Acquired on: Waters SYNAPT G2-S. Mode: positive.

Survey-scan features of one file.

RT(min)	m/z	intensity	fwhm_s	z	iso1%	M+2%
1.07	419.131	4.9e2	7	-	-	-
1.07	229.155	4.8e2	26	-	-	-
1.07	315.228	4.3e2	17	-	-	-
1.08	253.119	2.2e3	21	-	-	-
1.08	223.105	1.9e3	9	-	-	-
1.08	270.076	1.7e3	20	-	-	-
1.08	327.141	1.5e3	8	-	-	-
1.08	182.081	1.5e3	31	-	-	-
1.08	349.136	1.2e3	13	-	-	-
1.08	230.079	9.7e2	22	-	-	-
1.08	345.165	9.0e2	17	-	-	-
1.08	385.162	8.2e2	30	-	-	-
1.08	309.178	7.2e2	21	-	-	-
1.08	306.094	7.1e2	10	-	-	-
1.08	171.114	7.0e2	21	-	-	-
1.08	231.141	6.7e2	27	-	-	-
1.08	375.126	6.3e2	15	-	-	-
1.08	245.126	5.8e2	12	-	-	-
1.08	268.117	5.8e2	5	-	-	-
1.08	331.124	5.6e2	8	-	-	-
1.08	364.117	5.3e2	10	-	-	-
1.08	311.124	5.3e2	10	-	-	-
1.08	441.188	5.2e2	5	-	-	-
1.08	486.501	5.1e2	14	-	-	-
1.08	486.117	5.1e2	7	-	-	-
1.08	319.150	4.9e2	6	-	-	-
1.08	203.118	4.5e2	15	-	-	-
1.08	192.067	4.0e2	9	-	-	-
1.11	237.134	1.1e3	22	-	-	-
1.11	308.127	1.1e3	10	-	-	-
1.11	280.090	1.0e3	17	-	-	-
1.11	403.135	9.2e2	18	-	-	-
1.11	555.306	5.6e2	19	-	-	-
1.11	231.170	5.0e2	21	-	-	-
1.13	240.121	1.2e3	38	-	-	-
1.13	280.095	9.7e2	10	-	-	-
1.13	324.121	9.7e2	19	-	-	-
1.13	294.137	9.4e2	15	-	-	-
1.13	265.079	9.3e2	9	-	-	-
1.13	260.185	7.8e2	34	-	-	-
1.13	339.104	7.7e2	5	-	-	-
1.13	442.118	7.2e2	19	-	-	-
1.13	260.126	6.6e2	17	-	-	-
1.13	261.121	4.6e2	12	-	-	-
1.13	443.151	4.4e2	13	-	-	-
1.15	303.133	2.0e3	26	-	-	-
1.15	130.050	1.7e3	21	-	-	-
1.15	317.038	1.5e3	10	-	-	-
1.15	224.091	1.5e3	35	-	-	-
1.15	197.092	1.2e3	14	-	-	-
1.15	212.127	1.1e3	24	-	-	-
1.15	355.171	1.0e3	13	-	-	-
1.15	351.104	9.8e2	13	-	-	-
1.15	253.062	9.2e2	9	-	-	-
1.15	365.157	8.3e2	6	-	-	-
1.15	252.085	7.9e2	19	-	-	-
1.15	487.060	7.7e2	16	-	-	-
1.15	309.150	7.2e2	10	-	-	-
1.15	345.131	7.1e2	10	-	-	-
1.15	389.156	5.8e2	10	-	-	-
1.15	141.074	5.6e2	20	-	-	-
1.15	309.088	4.3e2	16	-	-	-
1.16	387.161	1.6e3	19	-	-	-
1.16	304.059	1.4e3	20	-	-	-
1.16	228.122	1.2e3	27	-	-	-
1.16	357.151	1.1e3	14	-	-	-
1.16	325.088	1.1e3	19	-	-	-
1.16	225.122	1.1e3	30	-	-	-
1.16	212.091	1.0e3	29	-	-	-
1.16	126.066	1.0e3	25	-	-	-
1.16	327.178	9.5e2	9	-	-	-
1.16	195.077	9.2e2	26	-	-	-
1.16	166.050	5.5e2	17	-	-	-
1.16	232.117	4.8e2	13	-	-	-
1.18	228.063	2.0e3	22	1	22	-
1.18	374.120	1.1e3	12	-	-	-
1.18	373.182	9.3e2	17	-	-	-
1.18	228.085	8.5e2	18	-	-	-
1.18	290.119	8.3e2	16	-	-	-
1.18	557.067	8.2e2	18	-	-	-
1.18	164.091	7.7e2	19	-	-	-
1.18	365.109	6.9e2	8	-	-	-
1.18	248.111	6.3e2	12	-	-	-
1.18	280.117	5.9e2	9	-	-	-
1.18	351.212	5.8e2	7	-	-	-
1.18	249.123	5.5e2	16	-	-	-
1.18	204.086	5.1e2	5	-	-	-
1.18	220.108	5.1e2	7	-	-	-
1.18	271.045	4.9e2	10	-	-	-
1.18	401.121	4.5e2	6	-	-	-
1.18	479.068	4.1e2	6	-	-	-
1.18	278.100	4.0e2	12	-	-	-
1.20	120.056	1.2e3	14	-	-	-
1.20	172.040	1.0e3	17	-	-	-
1.20	249.069	9.6e2	22	-	-	-
1.20	450.103	9.4e2	19	-	-	-
1.20	418.137	7.4e2	13	-	-	-
1.20	277.140	7.0e2	10	-	-	-
1.20	541.093	6.5e2	18	-	-	-
1.20	350.084	6.2e2	20	-	-	-
